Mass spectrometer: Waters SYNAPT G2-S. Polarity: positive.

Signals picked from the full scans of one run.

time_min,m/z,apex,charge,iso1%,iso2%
5.81,249.110,5.0e3,-,-,-
5.81,223.095,2.2e3,-,-,-
5.81,309.129,1.8e3,-,-,-
5.81,140.069,1.6e3,-,-,-
5.81,115.965,7.7e2,-,-,-
5.87,269.136,4.4e3,-,-,-
5.87,183.117,4.1e3,-,-,-
5.87,417.194,4.0e3,-,-,-
5.87,165.055,3.3e3,-,-,-
5.87,311.147,3.1e3,-,-,-
5.87,309.167,2.9e3,-,-,-
5.87,169.102,2.6e3,-,-,-
5.87,243.069,2.5e3,-,-,-
5.87,180.102,1.8e3,-,-,-
5.87,211.132,1.8e3,-,-,-
5.87,497.145,1.3e3,-,-,-
5.87,419.101,1.3e3,-,-,-
5.87,179.070,9.9e2,-,-,-
5.95,237.185,1.5e3,-,-,-
6.01,499.214,3.8e3,-,-,-
6.01,431.188,1.2e3,-,-,-
6.01,301.075,8.3e2,-,-,-
6.10,435.161,4.7e3,-,-,-
6.10,401.178,2.3e3,-,-,-
6.10,193.122,1.7e3,-,-,-
6.10,259.131,1.5e3,-,-,-
6.10,185.117,1.1e3,-,-,-
6.16,332.184,4.6e3,-,-,-
6.16,433.145,4.2e3,-,-,-
6.16,427.156,4.1e3,-,-,-
6.16,121.065,3.7e3,-,-,-
6.16,142.078,3.0e3,-,-,-
6.16,161.097,2.5e3,-,-,-
6.16,471.219,2.4e3,-,-,-
6.16,207.101,2.2e3,-,-,-
6.24,149.096,3.9e3,-,-,-
6.24,429.173,3.8e3,-,-,-
6.24,121.102,3.8e3,-,-,-
6.24,139.112,3.7e3,-,-,-
6.24,233.154,3.4e3,-,-,-
